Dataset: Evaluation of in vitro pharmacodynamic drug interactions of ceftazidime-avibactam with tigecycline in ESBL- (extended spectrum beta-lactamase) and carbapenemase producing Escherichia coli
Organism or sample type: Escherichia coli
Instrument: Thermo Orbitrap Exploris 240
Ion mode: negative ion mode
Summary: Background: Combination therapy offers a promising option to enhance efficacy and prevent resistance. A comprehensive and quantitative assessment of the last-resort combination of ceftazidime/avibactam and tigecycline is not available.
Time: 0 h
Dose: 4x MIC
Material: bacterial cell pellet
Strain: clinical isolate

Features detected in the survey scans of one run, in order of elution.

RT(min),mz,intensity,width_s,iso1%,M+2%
8.87,88.561,1.9e5,4,-,-
8.88,70.338,1.4e6,10,-,-
8.88,831.537,4.0e5,12,-,-
8.89,879.546,1.0e6,9,104,-
8.89,872.036,7.6e5,9,-,-
8.89,756.541,7.1e5,9,-,-
8.89,79.450,6.5e5,7,-,-
8.89,364.979,5.8e5,12,-,-
8.89,692.990,1.6e5,7,-,-
8.90,797.543,1.5e6,7,-,-
8.90,141.010,7.6e5,3,-,-
8.90,865.028,7.6e5,6,-,-
8.90,365.032,5.7e5,12,-,-
8.91,140.995,1.8e6,11,-,-
8.91,140.993,8.1e5,6,-,-
8.91,305.033,7.5e5,12,-,-
8.91,457.019,3.2e5,10,-,-
8.92,141.040,2.2e6,6,-,-
8.92,838.544,1.2e6,10,63,-
8.92,305.096,7.2e5,12,-,-
8.92,387.131,7.1e5,12,-,-
8.92,447.035,5.8e5,16,-,-
8.92,304.952,5.2e5,15,-,-
8.92,305.038,4.7e5,11,-,-
8.92,872.538,3.6e5,9,-,-
8.92,223.065,3.3e5,12,-,-
8.92,784.029,2.7e5,14,-,-
8.93,141.011,7.7e5,4,-,-
8.93,223.013,4.1e5,14,-,-
8.93,76.256,3.7e5,6,-,-
8.93,749.032,2.8e5,6,-,-
8.93,82.003,2.8e5,12,-,-
8.93,117.258,2.5e5,3,-,-
8.94,554.040,4.4e5,11,-,-
8.94,550.860,2.0e5,6,-,-
8.94,70.449,1.7e5,8,-,-
8.94,210.008,1.7e5,10,-,-
8.95,387.014,1.0e6,6,-,-
8.95,386.920,4.5e5,6,-,-
8.95,427.019,2.9e5,22,-,-
8.95,129.006,1.7e5,7,-,-
8.96,334.050,3.6e5,8,-,-
8.97,170.044,6.5e5,7,-,-
8.97,416.053,4.4e5,6,-,-
8.97,498.056,3.9e5,9,-,-
8.98,420.060,1.3e6,6,-,-
8.98,584.066,7.2e5,6,-,-
8.98,256.054,3.9e5,7,-,-
8.98,662.062,2.2e5,5,-,-
9.00,502.063,1.2e6,5,-,-
9.00,338.057,8.6e5,7,-,-
9.00,666.069,5.6e5,5,-,-
9.00,809.022,3.1e5,7,-,-
9.00,748.072,3.0e5,6,-,-
9.00,580.059,2.9e5,4,-,-
9.00,850.024,2.7e5,15,52,-
9.00,731.012,2.7e5,21,-,-
9.00,387.127,2.4e5,6,-,-
9.00,529.038,1.8e5,7,-,-
9.00,469.164,1.5e5,8,-,-
9.00,85.030,1.4e5,3,-,-
9.00,463.013,1.3e5,14,-,-
9.01,174.051,2.4e6,6,-,-
9.01,92.048,1.5e6,9,-,-
9.01,141.041,1.4e6,4,-,-
9.01,141.023,5.9e5,8,-,-
9.01,649.009,5.2e5,13,-,-
9.01,305.099,4.0e5,3,-,-
9.01,172.958,3.5e5,17,-,-
9.01,469.171,1.7e5,6,-,-
9.02,528.985,2.1e5,6,-,-
9.02,127.997,1.3e5,7,-,-
9.02,121.089,1.2e5,91,-,-
9.02,809.524,1.1e5,6,-,-
9.03,88.040,4.9e5,11,-,-
9.03,509.022,2.5e5,7,-,-
9.03,293.012,1.7e5,6,-,-
9.03,267.233,1.0e5,148,-,-
9.04,158.939,3.6e5,14,-,-
9.04,826.019,2.3e5,7,-,-
9.04,486.007,1.8e5,7,-,-
9.04,768.521,1.8e5,11,-,-
9.04,772.996,8.6e4,9,-,-
9.05,143.992,1.1e6,21,-,-
9.05,568.010,1.6e5,5,-,-
9.05,307.998,1.6e5,8,-,-
9.05,381.010,1.4e5,4,-,-
9.05,404.004,1.1e5,11,-,-
9.05,727.520,9.8e4,4,-,-
9.05,126.982,8.8e4,5,-,-
9.06,345.016,2.5e5,15,-,-
9.06,305.041,2.2e5,6,-,-
9.06,375.180,1.7e5,5,-,-
9.06,299.006,1.3e5,25,-,-
9.06,225.995,1.3e5,7,-,-
9.06,470.988,1.2e5,15,-,-
9.07,196.995,4.1e5,11,-,-
9.07,390.001,3.3e5,11,-,-
9.07,241.081,2.8e5,6,-,-
9.07,656.996,2.2e5,19,-,-
9.07,323.084,1.5e5,2,-,-
9.07,410.988,1.4e5,7,-,-
9.07,99.006,8.9e4,11,-,-
9.08,159.078,3.6e5,5,-,-
9.08,472.004,1.9e5,12,-,-
9.08,611.041,8.0e4,9,-,-
9.09,574.994,2.6e5,13,-,-
9.09,137.105,1.9e5,178,-,-
9.09,170.092,1.2e5,97,-,-
9.09,156.912,8.4e4,6,-,-
9.10,61.988,1.7e6,9,-,-
9.10,634.993,9.4e4,7,-,-
9.10,244.055,9.0e4,4,-,-
9.11,388.985,1.2e5,16,-,-
9.13,305.039,9.1e4,3,-,-
9.13,533.083,8.4e4,8,-,-
9.14,61.988,1.4e6,4,-,-
9.14,778.089,1.4e5,6,-,-
9.15,207.042,1.2e6,19,-,-
9.15,450.077,9.3e5,9,9,-
9.15,614.083,4.0e5,7,22,-
9.15,518.064,1.3e5,12,-,-
9.15,180.023,1.0e5,14,-,-
9.15,600.067,9.6e4,9,-,-
9.15,206.039,9.5e4,12,-,-
9.16,267.118,6.6e5,8,-,-
9.16,141.042,2.1e5,5,-,-
9.16,200.054,2.0e5,9,-,-
9.16,436.062,1.3e5,12,-,-
9.16,266.115,9.6e4,7,-,-
9.17,368.074,9.2e5,10,8,-
9.17,286.071,7.6e5,11,-,-
9.17,76.032,1.8e5,6,-,-
9.17,696.086,1.7e5,9,-,-
9.18,532.080,5.3e5,8,-,-
9.18,118.051,1.7e5,13,-,-
9.19,190.052,2.5e5,18,-,-
9.19,203.064,2.4e5,12,-,-
9.19,354.059,1.4e5,11,-,-
9.20,121.030,1.1e5,32,-,-
9.21,140.995,4.3e5,4,-,-
9.21,76.032,2.5e5,7,-,-
9.22,121.061,2.1e5,11,-,-
9.22,716.524,1.1e5,9,-,-
9.22,253.145,9.8e4,14,-,-
9.22,115.040,9.6e4,6,-,-
9.22,686.476,8.2e4,10,-,-
9.23,61.018,2.1e6,5,-,-
9.23,116.973,4.7e5,19,-,-
9.23,235.974,1.5e5,143,-,-
9.23,714.508,1.4e5,11,57,-
9.23,203.029,8.8e4,10,-,-
9.24,688.492,3.3e5,11,46,-
9.24,258.183,3.2e5,6,16,-
9.24,266.075,1.3e5,8,-,-
9.24,235.122,9.6e4,21,-,-
9.24,202.026,9.5e4,133,-,-
9.25,61.988,2.3e6,6,-,-
9.25,222.031,2.6e5,11,10,-
9.25,448.150,1.3e5,7,-,-
9.26,179.038,5.9e5,28,-,-
9.26,85.030,4.6e5,6,-,-
9.26,140.995,3.9e5,3,-,-
9.26,307.068,3.4e5,7,8,-
9.26,367.089,2.1e5,7,-,-
9.26,303.034,1.4e5,8,-,-
9.26,251.059,1.1e5,9,-,-
9.26,453.126,1.0e5,4,23,-
9.26,167.033,9.2e4,7,-,-
9.27,61.018,2.2e6,10,-,-
9.27,119.017,7.1e5,30,-,-
9.27,141.021,4.6e5,13,-,-
9.27,323.045,2.9e5,13,-,-
9.27,352.214,2.4e5,18,-,-
9.29,141.041,3.7e5,4,-,-
9.30,234.976,1.0e5,70,-,-
9.30,493.085,1.0e5,8,30,-
9.30,425.059,8.6e4,11,-,-
9.31,141.040,3.3e5,6,-,-
9.32,156.991,7.7e5,21,-,-
9.33,140.993,1.0e5,8,17,-
9.33,585.343,8.4e4,22,52,-
9.36,73.030,4.2e5,28,-,-
9.41,61.018,2.0e6,3,-,-
9.41,141.040,2.3e5,8,-,-
9.43,61.018,2.1e6,5,-,-
9.44,119.017,4.1e5,12,-,-
9.46,129.976,1.8e5,16,-,-
9.48,158.939,4.9e5,13,-,-
9.48,65.015,1.6e5,68,-,-
9.49,61.018,2.1e6,3,-,-
9.49,83.025,5.7e5,19,-,-
9.49,123.902,2.4e5,24,-,-
9.56,73.030,3.7e5,5,-,-
9.56,106.041,9.2e4,4,-,-
9.58,156.991,7.8e5,7,-,-
9.63,217.003,3.7e5,141,-,-
9.63,141.040,1.3e5,4,-,-
9.64,61.018,2.0e6,3,-,-
9.66,106.041,2.1e5,3,-,-
9.67,156.991,8.2e5,9,-,-
9.67,132.868,4.7e5,8,-,-
9.67,73.030,3.5e5,7,-,-
9.68,119.947,2.2e5,42,-,-
9.69,141.013,1.6e5,6,-,-
9.69,203.023,1.2e5,47,-,-
9.70,61.018,2.0e6,3,-,-
9.72,123.902,2.5e5,77,-,-
9.72,140.994,1.4e5,12,-,-
9.73,127.001,1.5e6,26,-,-
9.73,77.029,2.5e5,2,-,-
9.74,132.868,4.7e5,5,-,-
9.74,73.030,3.7e5,6,-,-
9.78,61.018,2.0e6,4,-,-
9.78,140.994,7.9e4,3,-,-
9.79,83.025,5.4e5,9,-,-
9.79,159.032,3.2e5,6,-,-
9.79,172.958,3.0e5,113,-,-
9.79,136.863,1.2e5,23,-,-
9.79,162.006,1.1e5,6,-,-
9.79,141.039,9.7e4,6,-,-
9.80,77.029,1.5e6,6,-,-
9.81,73.030,3.6e5,5,-,-
9.81,74.025,3.1e5,6,-,-
9.81,388.074,1.1e5,16,14,-
9.82,145.062,4.1e5,3,-,-
9.85,134.865,2.4e5,29,-,-
9.85,141.040,8.9e4,13,-,-
9.87,320.048,1.3e5,19,-,-
9.87,136.863,1.2e5,7,-,-
9.87,293.029,1.0e5,17,-,-
9.88,230.040,7.4e5,6,5,-
9.88,227.065,4.4e5,8,9,-
9.89,145.062,1.4e6,7,5,-
9.89,309.068,8.5e4,8,-,-
9.93,156.991,7.4e5,13,-,-
9.93,73.030,3.6e5,6,-,-
9.93,179.056,1.5e5,25,-,-
9.94,125.900,1.0e5,237,-,-
9.96,61.018,2.0e6,11,-,-
9.96,155.002,3.1e5,66,-,-
9.97,180.924,1.8e5,52,-,-
9.99,132.868,5.2e5,12,-,-
10.01,125.043,2.9e5,7,-,-
10.01,136.863,1.2e5,25,-,-
10.02,130.992,1.3e5,7,-,-
10.03,156.991,7.0e5,9,-,-
10.04,203.023,1.0e5,101,-,-
10.05,83.025,4.0e5,8,-,-
10.05,73.030,3.7e5,14,-,-
10.07,232.925,1.1e5,106,-,-
10.08,61.018,1.9e6,4,-,-
10.09,160.083,7.1e5,5,-,-
10.10,61.018,1.9e6,3,-,-
10.10,142.021,4.7e5,5,-,-
10.13,251.077,1.9e5,5,11,-
10.13,250.982,1.4e5,90,-,-
10.16,190.046,6.8e5,9,-,-
10.16,132.868,4.4e5,11,-,-
10.16,131.035,1.5e5,22,-,-
10.16,291.114,1.1e5,9,-,-
10.17,193.020,2.1e6,8,-,-
10.17,160.083,1.2e6,39,-,-
10.17,239.074,7.1e5,6,-,-
10.17,77.029,4.4e5,8,-,-
10.17,245.060,2.7e5,26,-,-
10.17,166.001,1.8e5,10,-,-
10.18,61.018,2.1e6,8,-,-
10.18,104.035,1.1e5,7,-,-
10.18,282.008,9.7e4,7,-,-
10.18,272.049,8.0e4,10,-,-
10.19,155.002,3.5e5,14,-,-
10.20,106.041,2.0e5,3,-,-
10.25,179.038,1.3e5,14,-,-
10.26,259.130,1.7e5,7,13,-
10.27,61.018,2.0e6,3,-,-
10.29,132.868,4.1e5,3,-,-
10.30,156.991,6.5e5,11,-,-
10.30,321.050,2.2e5,9,13,-
10.31,73.030,3.8e5,7,-,-
10.32,242.086,8.0e4,73,-,-
10.34,61.018,1.9e6,3,-,-
10.34,132.868,4.2e5,4,-,-
10.40,136.863,1.1e5,7,-,-
10.41,156.991,6.2e5,4,-,-
10.42,61.018,2.0e6,4,-,-
10.42,237.062,1.0e5,25,11,-
10.45,83.025,3.4e5,6,-,-
10.47,73.030,3.8e5,10,-,-
10.48,61.018,2.0e6,3,-,-
10.48,259.130,1.6e5,7,17,-
10.48,134.866,1.4e5,43,-,-
10.49,156.991,6.3e5,4,-,-
10.50,256.130,1.2e5,6,11,-
10.51,61.018,2.0e6,3,-,-
10.55,83.025,3.5e5,10,-,-
10.55,65.015,1.7e5,39,-,-
10.55,136.863,1.1e5,7,-,-
10.56,194.906,5.2e5,6,-,-
10.59,61.018,1.9e6,3,-,-
10.59,132.868,3.7e5,4,-,-
10.59,179.038,1.4e5,23,-,-
10.60,116.929,4.7e5,14,-,-
10.64,156.991,6.6e5,18,-,-
10.66,61.018,1.9e6,4,-,-
10.66,136.863,1.0e5,13,-,-
10.69,61.018,2.0e6,4,-,-
10.69,132.868,3.5e5,18,-,-
10.71,83.025,3.9e5,4,-,-
10.72,106.041,1.5e5,6,-,-
10.73,155.002,4.1e5,30,-,-
10.73,73.030,3.9e5,16,-,-
10.78,83.025,3.3e5,6,-,-
10.84,61.018,1.9e6,3,-,-
10.84,136.863,8.4e4,4,-,-
10.86,65.015,1.4e5,8,-,-
10.89,194.906,7.3e5,20,-,-
10.89,106.041,1.6e5,4,-,-
10.92,410.564,1.2e5,6,32,-
10.93,83.025,3.9e5,18,-,-
10.94,73.030,4.0e5,16,-,-
10.95,146.966,2.3e6,3,-,-
10.96,245.114,1.5e5,6,12,-
10.97,61.018,2.0e6,9,-,-
10.97,132.868,4.0e5,6,-,-
10.97,131.035,3.4e5,16,-,-
10.97,288.120,2.8e5,6,12,-
10.99,116.929,5.7e5,17,-,-
11.02,132.868,4.4e5,4,-,-
11.03,249.055,4.9e5,7,9,4
11.03,131.035,3.2e5,6,7,-
11.03,136.863,1.2e5,11,-,-
11.05,146.966,2.3e6,5,-,-
11.06,136.863,1.2e5,9,-,-
11.09,194.906,8.2e5,12,-,-
11.09,132.868,3.8e5,5,-,-
11.10,116.973,8.8e4,8,-,-
11.11,61.018,1.8e6,3,-,-
11.11,131.035,2.7e5,29,-,-
11.12,146.966,2.3e6,9,-,-
11.13,278.019,1.3e5,71,-,-
11.15,276.023,3.1e5,91,-,-
11.16,127.001,3.8e5,4,-,-
11.16,132.868,3.4e5,4,-,-
11.20,272.883,2.1e5,21,-,-
11.21,194.906,1.4e6,7,-,-
11.21,208.935,1.7e5,78,-,-
11.22,83.025,4.0e5,19,-,-
11.22,65.015,2.1e5,13,-,-
11.24,73.030,4.3e5,17,-,-
11.24,106.041,2.7e5,4,-,-
11.24,179.038,1.8e5,69,-,-
11.24,410.062,1.1e5,11,-,-
11.25,328.059,1.1e6,10,12,5
11.26,61.018,2.1e6,4,-,-
11.26,307.075,4.3e5,5,-,-
11.26,344.033,3.6e5,9,-,-
11.26,635.142,2.7e5,6,30,10
11.26,613.160,2.7e5,4,25,8
11.26,76.520,9.8e4,5,-,-
11.26,657.124,9.6e4,8,32,-
11.27,406.002,6.4e5,4,16,8
11.27,653.139,5.0e5,5,22,3
11.27,272.089,3.6e5,6,9,-
11.27,325.991,1.2e5,5,-,-
11.27,288.066,1.1e5,6,18,-
11.27,697.103,9.5e4,7,-,-
11.28,61.018,2.1e6,5,-,-
11.28,245.114,2.0e6,5,11,-
11.28,428.059,3.3e5,9,15,-
11.28,187.025,2.4e5,4,-,-
11.28,133.014,1.5e5,7,-,-
11.28,332.147,1.3e5,6,16,-
11.28,444.033,8.5e4,9,-,-
11.29,309.109,1.8e5,6,15,-
11.29,675.121,1.6e5,7,29,-
11.29,347.053,1.1e5,7,-,-
11.30,134.047,8.3e4,6,-,-
11.32,171.875,1.8e5,6,-,-
11.33,61.018,2.0e6,2,-,-
11.33,169.877,6.1e5,5,-,-
11.33,158.912,2.5e5,4,-,-
11.33,169.875,2.0e5,6,-,-
11.34,146.966,9.9e5,3,-,-
11.34,167.878,6.5e5,5,-,-
11.34,160.912,2.6e5,4,-,-
11.34,106.041,1.2e5,2,-,-
11.35,208.935,1.8e5,8,-,-
11.36,116.929,7.2e5,21,-,-
11.36,272.883,2.2e5,8,-,-
11.36,250.982,1.3e5,8,-,-
11.36,278.001,9.4e4,8,-,-
11.36,210.932,8.0e4,8,-,-
11.37,146.966,1.2e6,4,-,-
11.37,245.060,1.2e5,5,-,-
11.37,235.954,9.3e4,9,-,-
11.37,313.931,8.1e4,7,-,-
11.38,127.001,3.1e5,9,-,-
11.40,146.046,7.7e5,2,-,-
11.41,160.083,6.9e5,9,-,-
